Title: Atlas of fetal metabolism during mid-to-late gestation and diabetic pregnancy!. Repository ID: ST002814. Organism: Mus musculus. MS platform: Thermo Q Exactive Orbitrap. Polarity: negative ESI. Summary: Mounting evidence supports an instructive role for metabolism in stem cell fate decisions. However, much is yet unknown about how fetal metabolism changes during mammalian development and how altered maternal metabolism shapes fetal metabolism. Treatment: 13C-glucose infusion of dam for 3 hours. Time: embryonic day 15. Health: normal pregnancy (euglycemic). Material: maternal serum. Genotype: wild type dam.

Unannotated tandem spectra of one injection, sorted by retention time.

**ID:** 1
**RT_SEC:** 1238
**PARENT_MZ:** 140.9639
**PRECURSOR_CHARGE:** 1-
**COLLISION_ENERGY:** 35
|m/z|relative abundance|
|:-:|:-:|
|74.9922|1000|
|75.9928|68|
|56.9944|45|
|140.9642|32|

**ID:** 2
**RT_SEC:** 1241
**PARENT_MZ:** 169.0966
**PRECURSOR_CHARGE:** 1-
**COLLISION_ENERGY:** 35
|m/z|relative abundance|
|:-:|:-:|
|169.0972|1000|
|125.0958|140|
|94.9915|137|
|150.9363|102|
|115.0280|89|
|134.8274|86|
|70.0915|76|

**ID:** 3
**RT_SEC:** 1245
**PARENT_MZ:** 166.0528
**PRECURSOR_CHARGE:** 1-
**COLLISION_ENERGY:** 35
|m/z|relative abundance|
|:-:|:-:|
|166.0527|1000|
|79.9557|350|
|68.9942|108|
|122.9659|55|
|80.9635|35|
|140.9764|34|
|60.9915|15|

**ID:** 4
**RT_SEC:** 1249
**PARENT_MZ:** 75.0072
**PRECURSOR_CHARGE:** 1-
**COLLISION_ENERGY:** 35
|m/z|relative abundance|
|:-:|:-:|
|75.0072|1000|
|51.2759|29|
|60.3325|26|
|56.8363|26|
|59.9120|25|
|54.4827|24|

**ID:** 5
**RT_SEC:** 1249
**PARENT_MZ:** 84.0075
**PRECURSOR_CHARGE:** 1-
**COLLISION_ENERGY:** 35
|m/z|relative abundance|
|:-:|:-:|
|51.6552|1000|

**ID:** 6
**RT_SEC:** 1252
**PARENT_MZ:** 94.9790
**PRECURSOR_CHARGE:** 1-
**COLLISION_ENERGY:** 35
|m/z|relative abundance|
|:-:|:-:|
|76.9684|1000|
|94.9790|713|

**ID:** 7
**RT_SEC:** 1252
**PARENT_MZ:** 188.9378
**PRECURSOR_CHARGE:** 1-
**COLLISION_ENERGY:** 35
|m/z|relative abundance|
|:-:|:-:|
|188.9377|1000|
|56.9943|634|
|148.9601|393|
|114.9634|118|
|59.9839|98|
|171.1188|51|
|74.9924|49|
|162.9592|46|
|83.0487|46|
|122.0687|45|
|102.0550|42|
|116.8768|40|
|63.0424|32|
|60.9025|31|

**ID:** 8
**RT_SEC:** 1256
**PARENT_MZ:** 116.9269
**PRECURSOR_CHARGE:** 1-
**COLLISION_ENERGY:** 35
|m/z|relative abundance|
|:-:|:-:|
|116.9269|1000|
|60.9916|575|
|72.9682|232|
|73.0279|183|
|99.9242|154|
|74.9922|44|
|59.0123|41|
|90.9702|24|

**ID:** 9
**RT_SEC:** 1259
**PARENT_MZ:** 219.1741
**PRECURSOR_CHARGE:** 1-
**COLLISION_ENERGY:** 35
|m/z|relative abundance|
|:-:|:-:|
|219.1741|1000|
|78.9573|6|

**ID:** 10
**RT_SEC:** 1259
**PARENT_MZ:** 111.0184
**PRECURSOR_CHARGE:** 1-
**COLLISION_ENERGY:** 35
|m/z|relative abundance|
|:-:|:-:|
|111.0185|1000|
|94.5942|332|
|51.5208|256|

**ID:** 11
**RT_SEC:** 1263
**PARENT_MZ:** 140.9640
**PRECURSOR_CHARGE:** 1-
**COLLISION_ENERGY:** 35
|m/z|relative abundance|
|:-:|:-:|
|74.9922|1000|
|75.9929|52|
|140.9641|37|
|56.9942|31|

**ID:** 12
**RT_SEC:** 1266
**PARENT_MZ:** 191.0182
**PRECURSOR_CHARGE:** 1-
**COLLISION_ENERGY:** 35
|m/z|relative abundance|
|:-:|:-:|
|111.0071|1000|
|87.0072|593|
|85.0282|442|
|164.9379|403|
|168.9595|202|
|57.0331|107|
|168.9460|102|
|150.9573|98|
|94.9914|95|
|90.9698|85|
|66.0656|81|
|50.0395|66|

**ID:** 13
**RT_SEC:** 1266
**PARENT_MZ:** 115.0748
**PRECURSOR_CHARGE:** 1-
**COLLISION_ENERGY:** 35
|m/z|relative abundance|
|:-:|:-:|
|71.0123|1000|
|115.0747|882|
|71.0486|316|
|74.9922|278|
|68.9939|124|
|97.0280|110|

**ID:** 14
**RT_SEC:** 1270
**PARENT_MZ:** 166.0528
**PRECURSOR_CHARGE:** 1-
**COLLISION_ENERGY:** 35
|m/z|relative abundance|
|:-:|:-:|
|166.0526|1000|
|79.9557|374|
|68.9941|130|
|122.9658|70|
|80.9635|33|
|140.9763|28|
|60.9914|26|

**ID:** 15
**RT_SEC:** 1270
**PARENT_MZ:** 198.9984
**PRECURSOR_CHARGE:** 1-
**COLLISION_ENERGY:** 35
|m/z|relative abundance|
|:-:|:-:|
|128.9952|1000|
|68.9941|220|
|58.9924|187|
|154.9583|154|
|146.9859|150|
|78.9574|43|
|180.9544|41|

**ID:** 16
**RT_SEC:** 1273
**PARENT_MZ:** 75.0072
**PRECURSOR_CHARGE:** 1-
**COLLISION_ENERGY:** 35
|m/z|relative abundance|
|:-:|:-:|
|75.0071|1000|
|72.9918|41|
|61.1835|36|
|58.7208|34|

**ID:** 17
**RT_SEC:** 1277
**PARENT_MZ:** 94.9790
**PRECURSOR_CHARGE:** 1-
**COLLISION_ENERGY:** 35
|m/z|relative abundance|
|:-:|:-:|
|76.9684|1000|
|94.9790|700|

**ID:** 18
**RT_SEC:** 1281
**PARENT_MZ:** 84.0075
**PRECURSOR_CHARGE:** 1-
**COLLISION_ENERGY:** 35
|m/z|relative abundance|
|:-:|:-:|
|72.3547|1000|
|61.5627|995|
|68.3320|981|

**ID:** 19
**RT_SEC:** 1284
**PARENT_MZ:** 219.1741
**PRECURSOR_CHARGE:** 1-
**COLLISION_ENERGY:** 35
|m/z|relative abundance|
|:-:|:-:|
|219.1741|1000|
|219.2542|12|
|219.0811|10|

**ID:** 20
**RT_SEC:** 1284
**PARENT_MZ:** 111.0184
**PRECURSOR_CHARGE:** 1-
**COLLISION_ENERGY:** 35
|m/z|relative abundance|
|:-:|:-:|
|111.0184|1000|
|67.4583|305|
|59.2078|280|
|57.3718|252|

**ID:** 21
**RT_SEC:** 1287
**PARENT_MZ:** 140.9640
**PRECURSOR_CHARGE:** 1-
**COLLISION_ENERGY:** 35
|m/z|relative abundance|
|:-:|:-:|
|74.9922|1000|
|75.9929|68|

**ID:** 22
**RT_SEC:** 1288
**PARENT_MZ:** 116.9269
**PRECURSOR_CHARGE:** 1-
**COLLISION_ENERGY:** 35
|m/z|relative abundance|
|:-:|:-:|
|60.9916|1000|
|116.9268|723|
|72.9682|392|
|73.0279|391|
|74.9923|145|
|99.9244|142|
|90.9700|93|
|59.0125|74|
|81.8847|32|
|71.9765|32|

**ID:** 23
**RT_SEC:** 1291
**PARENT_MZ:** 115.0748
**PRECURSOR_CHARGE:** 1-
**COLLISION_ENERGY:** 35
|m/z|relative abundance|
|:-:|:-:|
|71.0123|1000|
|115.0749|625|
|71.0487|319|
|68.9942|205|
|74.9921|184|
|87.0548|78|
|78.0336|56|
|76.8948|55|

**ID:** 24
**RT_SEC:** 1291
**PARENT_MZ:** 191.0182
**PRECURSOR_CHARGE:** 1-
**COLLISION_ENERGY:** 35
|m/z|relative abundance|
|:-:|:-:|
|111.0070|1000|
|87.0071|645|
|164.9380|574|
|85.0280|304|
|168.9595|258|
|112.0106|184|
|191.0182|135|
|150.9583|113|
|94.9914|103|

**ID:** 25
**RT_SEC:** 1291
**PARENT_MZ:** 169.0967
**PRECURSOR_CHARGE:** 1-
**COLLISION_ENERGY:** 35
|m/z|relative abundance|
|:-:|:-:|
|169.0972|1000|
|94.9916|153|
|125.0961|141|
|150.9370|130|
|126.0910|108|
|80.9664|87|
|142.1221|86|
|146.0144|77|
|99.0001|74|

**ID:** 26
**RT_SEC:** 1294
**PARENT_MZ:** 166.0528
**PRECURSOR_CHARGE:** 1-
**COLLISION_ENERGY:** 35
|m/z|relative abundance|
|:-:|:-:|
|166.0527|1000|
|79.9557|364|
|68.9942|118|
|122.9660|56|
|80.9635|31|
|140.9762|30|
|60.9916|17|

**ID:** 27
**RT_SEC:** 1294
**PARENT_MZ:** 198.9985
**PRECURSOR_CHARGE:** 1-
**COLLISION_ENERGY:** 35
|m/z|relative abundance|
|:-:|:-:|
|128.9952|1000|
|68.9942|289|
|58.9924|247|
|154.9580|166|
|146.9860|166|
|78.9574|34|

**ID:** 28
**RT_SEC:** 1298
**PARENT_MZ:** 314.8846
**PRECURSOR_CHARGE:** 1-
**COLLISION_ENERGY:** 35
|m/z|relative abundance|
|:-:|:-:|
|296.8732|1000|
|314.8829|782|
|274.8909|154|
|91.2415|125|
|125.5865|69|
|109.1739|69|
|121.6691|66|
|106.7909|65|
|51.5244|46|

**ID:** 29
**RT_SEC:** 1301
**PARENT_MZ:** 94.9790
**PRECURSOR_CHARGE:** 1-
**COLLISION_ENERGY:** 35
|m/z|relative abundance|
|:-:|:-:|
|76.9684|1000|
|94.9791|742|

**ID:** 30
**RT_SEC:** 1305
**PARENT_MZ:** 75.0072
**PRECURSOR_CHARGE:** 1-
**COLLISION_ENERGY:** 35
|m/z|relative abundance|
|:-:|:-:|
|75.0071|1000|
|70.1278|32|
|53.6556|30|
|53.0641|30|
|66.6541|29|
|72.9917|29|
|59.7492|28|

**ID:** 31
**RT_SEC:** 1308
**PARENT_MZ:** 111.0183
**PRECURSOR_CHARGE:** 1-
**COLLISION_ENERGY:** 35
|m/z|relative abundance|
|:-:|:-:|
|111.0184|1000|
|91.2422|406|
|70.2773|296|
|54.7427|285|
|62.7579|274|
|56.9125|245|

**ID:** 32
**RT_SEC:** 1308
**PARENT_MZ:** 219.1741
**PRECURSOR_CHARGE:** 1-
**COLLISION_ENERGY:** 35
|m/z|relative abundance|
|:-:|:-:|
|219.1741|1000|
|219.2633|10|
|219.1312|9|
|219.0981|8|
|219.0746|6|

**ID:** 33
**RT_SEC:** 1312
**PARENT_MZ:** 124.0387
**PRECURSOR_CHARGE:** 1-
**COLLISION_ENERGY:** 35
|m/z|relative abundance|
|:-:|:-:|
|96.0071|1000|
|63.1223|989|
|75.3484|969|
|52.1849|894|

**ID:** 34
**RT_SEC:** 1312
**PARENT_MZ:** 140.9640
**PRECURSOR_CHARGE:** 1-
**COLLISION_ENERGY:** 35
|m/z|relative abundance|
|:-:|:-:|
|74.9922|1000|
|75.9931|77|
|140.9637|33|

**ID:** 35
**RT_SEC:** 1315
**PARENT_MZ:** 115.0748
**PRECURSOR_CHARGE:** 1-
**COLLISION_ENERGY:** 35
|m/z|relative abundance|
|:-:|:-:|
|71.0122|1000|
|115.0749|674|
|71.0486|332|
|74.9922|214|
|87.0552|80|
|68.9940|67|
|106.0102|67|
|62.9625|66|
|111.0413|66|

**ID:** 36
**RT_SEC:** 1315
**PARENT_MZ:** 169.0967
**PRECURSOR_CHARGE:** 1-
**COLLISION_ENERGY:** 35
|m/z|relative abundance|
|:-:|:-:|
|169.0974|1000|
|94.9918|198|
|142.1231|88|
|125.0954|84|
|68.0884|74|
|131.0490|68|

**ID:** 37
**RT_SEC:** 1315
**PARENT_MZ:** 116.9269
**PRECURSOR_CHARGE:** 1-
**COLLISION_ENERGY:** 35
|m/z|relative abundance|
|:-:|:-:|
|116.9268|1000|
|60.9915|803|
|72.9681|391|
|73.0279|246|
|99.9240|181|
|74.9921|86|
|90.9696|65|
|59.0122|40|
|89.9224|31|

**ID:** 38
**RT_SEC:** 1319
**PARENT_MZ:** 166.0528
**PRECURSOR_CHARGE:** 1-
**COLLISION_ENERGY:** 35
|m/z|relative abundance|
|:-:|:-:|
|166.0527|1000|
|79.9557|340|
|68.9942|113|
|122.9658|50|
|140.9766|35|
|80.9636|29|
|60.9916|19|

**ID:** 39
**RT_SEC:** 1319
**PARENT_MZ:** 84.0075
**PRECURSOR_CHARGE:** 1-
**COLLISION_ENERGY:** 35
|m/z|relative abundance|
|:-:|:-:|
|64.4659|1000|
|55.9780|757|
|65.9074|706|

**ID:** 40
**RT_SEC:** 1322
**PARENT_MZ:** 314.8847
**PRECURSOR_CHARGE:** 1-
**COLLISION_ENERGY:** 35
|m/z|relative abundance|
|:-:|:-:|
|296.8732|1000|
|314.8837|805|
|274.8912|123|
|243.1106|74|
|248.2056|71|
|158.1426|70|
|288.0524|67|

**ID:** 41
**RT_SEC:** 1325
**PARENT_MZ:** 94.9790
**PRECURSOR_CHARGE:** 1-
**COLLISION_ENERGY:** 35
|m/z|relative abundance|
|:-:|:-:|
|76.9684|1000|
|94.9790|692|

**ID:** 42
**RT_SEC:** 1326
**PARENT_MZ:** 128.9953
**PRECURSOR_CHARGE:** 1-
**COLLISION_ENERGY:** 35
|m/z|relative abundance|
|:-:|:-:|
|128.9951|1000|
|68.9942|713|
|58.9923|665|
|85.0278|113|
|81.0021|28|

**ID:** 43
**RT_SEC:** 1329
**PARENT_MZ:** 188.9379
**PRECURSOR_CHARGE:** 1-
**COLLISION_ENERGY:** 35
|m/z|relative abundance|
|:-:|:-:|
|188.9378|1000|
|56.9943|635|
|148.9602|244|
|114.9632|108|
|59.9837|77|
|99.0408|54|
|74.9922|51|

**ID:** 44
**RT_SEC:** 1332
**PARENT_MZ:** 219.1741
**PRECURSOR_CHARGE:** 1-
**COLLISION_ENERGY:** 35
|m/z|relative abundance|
|:-:|:-:|
|219.1742|1000|
|219.0901|13|
|219.1967|10|
|219.2193|10|
|219.2703|9|
|219.2470|6|

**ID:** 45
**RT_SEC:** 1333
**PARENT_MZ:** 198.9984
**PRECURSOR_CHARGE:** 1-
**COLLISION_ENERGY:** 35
|m/z|relative abundance|
|:-:|:-:|
|128.9952|1000|
|68.9942|277|
|58.9923|200|
|146.9858|151|
|154.9583|141|
|78.9574|49|
|180.9551|36|

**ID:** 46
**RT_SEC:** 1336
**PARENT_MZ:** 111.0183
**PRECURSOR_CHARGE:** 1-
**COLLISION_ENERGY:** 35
|m/z|relative abundance|
|:-:|:-:|
|111.0183|1000|
|91.2409|402|
|78.7024|239|
|63.2670|219|

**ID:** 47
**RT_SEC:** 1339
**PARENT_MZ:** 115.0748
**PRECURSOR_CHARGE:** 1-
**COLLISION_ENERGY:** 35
|m/z|relative abundance|
|:-:|:-:|
|71.0122|1000|
|115.0746|767|
|74.9922|339|
|71.0487|241|
|68.9941|166|
|60.0626|70|

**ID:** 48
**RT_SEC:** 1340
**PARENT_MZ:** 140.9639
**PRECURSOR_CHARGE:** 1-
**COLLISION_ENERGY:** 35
|m/z|relative abundance|
|:-:|:-:|
|74.9922|1000|
|75.9928|54|
|56.9941|32|

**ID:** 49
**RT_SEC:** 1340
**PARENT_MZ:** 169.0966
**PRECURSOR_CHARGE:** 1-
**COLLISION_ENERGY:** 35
|m/z|relative abundance|
|:-:|:-:|
|169.0969|1000|
|94.9913|318|
|125.0956|168|
|150.9364|125|
|94.8677|74|

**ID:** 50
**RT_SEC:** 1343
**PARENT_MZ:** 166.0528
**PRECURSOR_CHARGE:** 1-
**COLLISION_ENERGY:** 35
|m/z|relative abundance|
|:-:|:-:|
|166.0527|1000|
|79.9557|379|
|68.9942|108|
|122.9657|53|
|80.9635|36|
|140.9762|23|
|60.9916|20|

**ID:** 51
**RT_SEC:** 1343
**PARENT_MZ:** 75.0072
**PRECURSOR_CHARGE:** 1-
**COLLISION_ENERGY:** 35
|m/z|relative abundance|
|:-:|:-:|
|75.0072|1000|
|72.9916|44|
|73.0279|38|
|66.6857|29|
|54.8482|26|

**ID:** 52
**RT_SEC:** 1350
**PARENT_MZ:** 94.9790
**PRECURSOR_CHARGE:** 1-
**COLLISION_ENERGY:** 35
|m/z|relative abundance|
|:-:|:-:|
|76.9684|1000|
|94.9790|710|

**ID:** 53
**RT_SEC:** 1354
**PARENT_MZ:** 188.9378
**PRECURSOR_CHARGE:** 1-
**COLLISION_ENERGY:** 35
|m/z|relative abundance|
|:-:|:-:|
|188.9379|1000|
|56.9943|618|
|148.9603|464|
|114.9635|127|
|74.9922|109|
|59.9837|78|
|112.0095|48|
|102.0541|45|
|91.0021|34|

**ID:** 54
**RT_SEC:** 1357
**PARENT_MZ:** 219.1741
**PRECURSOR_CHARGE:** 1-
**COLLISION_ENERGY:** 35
|m/z|relative abundance|
|:-:|:-:|
|219.1741|1000|
|219.0914|11|
|219.1310|9|
|219.2684|8|
|219.1387|6|

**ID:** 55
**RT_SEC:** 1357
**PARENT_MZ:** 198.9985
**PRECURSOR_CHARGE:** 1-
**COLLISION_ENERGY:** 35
|m/z|relative abundance|
|:-:|:-:|
|128.9952|1000|
|68.9942|265|
|58.9923|206|
|154.9580|152|
|146.9857|135|
|78.9573|44|
|172.9752|35|

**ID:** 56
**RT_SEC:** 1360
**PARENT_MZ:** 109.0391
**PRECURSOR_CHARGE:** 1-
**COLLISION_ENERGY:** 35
|m/z|relative abundance|
|:-:|:-:|
|102.6829|1000|
|91.2412|991|
|79.0271|888|
|63.8344|860|
|52.1735|767|

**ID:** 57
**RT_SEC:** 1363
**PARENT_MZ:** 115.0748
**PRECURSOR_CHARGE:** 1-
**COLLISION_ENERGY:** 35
|m/z|relative abundance|
|:-:|:-:|
|71.0123|1000|
|115.0749|925|
|71.0487|366|
|74.9921|338|
|59.0123|199|
|68.9943|137|
|87.0549|92|
|95.0002|89|
|66.0875|85|

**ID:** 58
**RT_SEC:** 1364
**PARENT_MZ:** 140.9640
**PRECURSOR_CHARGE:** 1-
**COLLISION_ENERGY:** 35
|m/z|relative abundance|
|:-:|:-:|
|74.9922|1000|
|75.9930|65|

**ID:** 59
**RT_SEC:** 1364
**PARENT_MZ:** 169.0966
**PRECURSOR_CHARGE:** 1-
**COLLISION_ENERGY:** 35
|m/z|relative abundance|
|:-:|:-:|
|169.0973|1000|
|125.0952|238|
|150.9370|158|
|94.9913|111|
|103.9613|94|
|62.9584|86|

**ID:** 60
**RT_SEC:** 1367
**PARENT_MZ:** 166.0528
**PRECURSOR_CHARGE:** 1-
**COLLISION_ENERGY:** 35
|m/z|relative abundance|
|:-:|:-:|
|166.0527|1000|
|79.9557|349|
|68.9942|83|
|122.9658|49|
|140.9764|27|
|80.9636|26|
|60.9915|15|

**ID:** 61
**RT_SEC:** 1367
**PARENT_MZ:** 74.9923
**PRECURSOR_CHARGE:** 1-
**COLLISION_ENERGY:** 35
|m/z|relative abundance|
|:-:|:-:|
|74.9923|1000|
|72.9917|62|
|69.4492|34|

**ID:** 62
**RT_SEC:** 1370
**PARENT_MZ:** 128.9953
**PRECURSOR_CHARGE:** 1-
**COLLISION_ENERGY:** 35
|m/z|relative abundance|
|:-:|:-:|
|128.9952|1000|
|58.9924|734|
|68.9942|688|
|85.0278|66|
|88.1201|24|

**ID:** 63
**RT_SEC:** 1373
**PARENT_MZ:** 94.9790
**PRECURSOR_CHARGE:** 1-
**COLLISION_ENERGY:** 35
|m/z|relative abundance|
|:-:|:-:|
|76.9684|1000|
|94.9790|572|

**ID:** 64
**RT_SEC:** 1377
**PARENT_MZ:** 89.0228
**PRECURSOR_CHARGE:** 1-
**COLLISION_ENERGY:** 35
|m/z|relative abundance|
|:-:|:-:|
|89.0229|1000|
|73.0098|41|
|71.0123|28|
|50.9423|28|

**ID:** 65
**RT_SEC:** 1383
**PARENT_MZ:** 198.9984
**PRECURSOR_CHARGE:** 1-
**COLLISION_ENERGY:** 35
|m/z|relative abundance|
|:-:|:-:|
|128.9952|1000|
|68.9942|286|
|58.9923|223|
|146.9859|161|
|154.9584|46|

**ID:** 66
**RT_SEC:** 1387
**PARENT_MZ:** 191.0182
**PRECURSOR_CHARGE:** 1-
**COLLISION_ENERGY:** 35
|m/z|relative abundance|
|:-:|:-:|
|111.0072|1000|
|87.0071|483|
|85.0279|352|
|112.0106|87|
|191.0189|68|
|129.0177|53|
|88.0106|53|
|115.0807|36|
|173.0085|30|

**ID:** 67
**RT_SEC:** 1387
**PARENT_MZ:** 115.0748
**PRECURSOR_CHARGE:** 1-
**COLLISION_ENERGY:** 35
|m/z|relative abundance|
|:-:|:-:|
|71.0123|1000|
|115.0748|765|
|71.0487|215|
|68.9941|91|
|65.9206|59|

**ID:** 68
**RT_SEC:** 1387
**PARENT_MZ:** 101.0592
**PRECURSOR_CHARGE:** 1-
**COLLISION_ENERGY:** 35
|m/z|relative abundance|
|:-:|:-:|
|56.9943|1000|
|101.0591|754|
|60.9916|561|
|99.0412|46|

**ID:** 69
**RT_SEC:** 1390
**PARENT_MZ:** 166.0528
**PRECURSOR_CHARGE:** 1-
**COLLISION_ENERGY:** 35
|m/z|relative abundance|
|:-:|:-:|
|166.0527|1000|
|79.9557|364|
|68.9942|88|
|80.9635|29|
|122.9659|23|

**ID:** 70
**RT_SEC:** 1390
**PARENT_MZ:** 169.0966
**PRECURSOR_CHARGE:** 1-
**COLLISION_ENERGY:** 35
|m/z|relative abundance|
|:-:|:-:|
|169.0967|1000|
|125.0957|82|
|71.0125|79|
|115.0490|38|
|68.9773|34|
|74.9642|34|

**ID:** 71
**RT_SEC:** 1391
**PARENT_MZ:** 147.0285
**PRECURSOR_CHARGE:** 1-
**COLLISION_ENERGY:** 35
|m/z|relative abundance|
|:-:|:-:|
|87.0070|1000|
|147.0270|851|
|57.9809|531|
|74.0224|503|

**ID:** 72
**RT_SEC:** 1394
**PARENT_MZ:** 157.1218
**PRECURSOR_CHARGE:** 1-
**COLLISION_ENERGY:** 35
|m/z|relative abundance|
|:-:|:-:|
|157.1218|1000|
|90.9698|163|
|113.0592|129|
|134.9711|78|

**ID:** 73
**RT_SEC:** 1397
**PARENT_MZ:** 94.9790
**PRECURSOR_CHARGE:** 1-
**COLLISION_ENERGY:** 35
|m/z|relative abundance|
|:-:|:-:|
|76.9684|1000|
|94.9789|459|

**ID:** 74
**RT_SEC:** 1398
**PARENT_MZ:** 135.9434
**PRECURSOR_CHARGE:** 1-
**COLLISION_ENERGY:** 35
|m/z|relative abundance|
|:-:|:-:|
|109.9404|1000|
|135.9433|672|

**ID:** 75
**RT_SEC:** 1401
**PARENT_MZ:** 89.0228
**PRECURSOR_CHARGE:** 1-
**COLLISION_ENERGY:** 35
|m/z|relative abundance|
|:-:|:-:|
|89.0228|1000|
|71.0125|44|
|73.0097|41|

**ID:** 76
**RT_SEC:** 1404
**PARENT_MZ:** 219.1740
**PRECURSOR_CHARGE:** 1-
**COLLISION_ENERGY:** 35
|m/z|relative abundance|
|:-:|:-:|
|219.1742|1000|
|133.0642|10|

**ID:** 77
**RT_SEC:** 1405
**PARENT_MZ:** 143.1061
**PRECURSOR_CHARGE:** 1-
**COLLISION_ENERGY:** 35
|m/z|relative abundance|
|:-:|:-:|
|143.1060|1000|
|99.0433|100|
|73.0279|43|
|113.0292|41|
|113.0423|39|
|100.9698|37|

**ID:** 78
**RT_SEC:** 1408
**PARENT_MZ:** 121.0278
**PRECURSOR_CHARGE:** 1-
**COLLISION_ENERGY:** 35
|m/z|relative abundance|
|:-:|:-:|
|94.9913|1000|
|121.0277|754|
|93.0327|314|
|51.0162|43|

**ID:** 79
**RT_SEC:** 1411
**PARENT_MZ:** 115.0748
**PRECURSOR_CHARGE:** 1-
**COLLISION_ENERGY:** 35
|m/z|relative abundance|
|:-:|:-:|
|71.0122|1000|
|115.0749|821|
|71.0486|160|
|68.9941|121|
|51.9312|41|

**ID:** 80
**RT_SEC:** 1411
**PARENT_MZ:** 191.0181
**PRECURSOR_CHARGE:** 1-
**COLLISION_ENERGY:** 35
|m/z|relative abundance|
|:-:|:-:|
|111.0072|1000|
|87.0071|616|
|85.0280|343|
|112.0101|119|
|191.0181|93|
|166.0525|72|
|129.0181|65|
|181.1830|61|
|65.9470|56|

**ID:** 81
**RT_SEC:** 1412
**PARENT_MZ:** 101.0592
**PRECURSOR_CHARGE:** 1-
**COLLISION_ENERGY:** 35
|m/z|relative abundance|
|:-:|:-:|
|101.0591|1000|
|56.9943|923|
|60.9916|532|
|99.0409|28|

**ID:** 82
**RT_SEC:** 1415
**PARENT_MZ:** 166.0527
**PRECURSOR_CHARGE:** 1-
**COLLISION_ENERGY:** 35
|m/z|relative abundance|
|:-:|:-:|
|166.0527|1000|
|79.9557|341|
|68.9942|72|
|80.9636|35|
|122.9657|14|

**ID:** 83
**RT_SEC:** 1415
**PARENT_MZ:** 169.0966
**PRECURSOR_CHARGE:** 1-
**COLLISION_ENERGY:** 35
|m/z|relative abundance|
|:-:|:-:|
|169.0965|1000|
|71.0124|92|
|125.0954|64|
|125.0586|37|
|69.9454|35|
|156.9480|30|
|81.9460|28|
|56.9833|25|

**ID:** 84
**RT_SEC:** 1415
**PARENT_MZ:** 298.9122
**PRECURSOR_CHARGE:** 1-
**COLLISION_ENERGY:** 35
|m/z|relative abundance|
|:-:|:-:|
|280.9018|1000|
|214.9124|227|
|232.9229|132|
|298.9130|97|

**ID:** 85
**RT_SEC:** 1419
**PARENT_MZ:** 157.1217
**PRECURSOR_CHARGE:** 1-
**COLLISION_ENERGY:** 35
|m/z|relative abundance|
|:-:|:-:|
|157.1218|1000|
|113.0594|114|
|90.9696|53|
|134.9715|33|
|56.0516|20|

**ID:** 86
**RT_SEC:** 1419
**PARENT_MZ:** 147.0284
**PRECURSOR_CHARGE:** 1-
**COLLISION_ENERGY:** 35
|m/z|relative abundance|
|:-:|:-:|
|147.0282|1000|
|85.0277|606|
|64.0845|503|
|52.9421|438|

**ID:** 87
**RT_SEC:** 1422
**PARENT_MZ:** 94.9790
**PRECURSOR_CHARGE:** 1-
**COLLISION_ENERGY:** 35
|m/z|relative abundance|
|:-:|:-:|
|76.9684|1000|
|94.9790|472|

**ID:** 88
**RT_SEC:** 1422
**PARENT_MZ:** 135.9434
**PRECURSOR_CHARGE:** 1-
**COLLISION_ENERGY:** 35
|m/z|relative abundance|
|:-:|:-:|
|109.9404|1000|
|135.9433|661|

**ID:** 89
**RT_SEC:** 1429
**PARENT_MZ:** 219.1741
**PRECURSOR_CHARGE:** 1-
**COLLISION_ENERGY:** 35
|m/z|relative abundance|
|:-:|:-:|
|219.1741|1000|
|133.0638|5|

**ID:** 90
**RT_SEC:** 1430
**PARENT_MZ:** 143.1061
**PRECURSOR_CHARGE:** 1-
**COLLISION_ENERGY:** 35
|m/z|relative abundance|
|:-:|:-:|
|143.1060|1000|
|99.0433|144|
|78.9984|56|
|129.9655|39|

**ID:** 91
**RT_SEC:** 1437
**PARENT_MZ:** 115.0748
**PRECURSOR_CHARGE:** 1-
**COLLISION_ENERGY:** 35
|m/z|relative abundance|
|:-:|:-:|
|71.0123|1000|
|115.0747|907|
|71.0486|154|
|68.9941|132|
|59.0121|94|
|107.1352|55|
|63.9473|50|
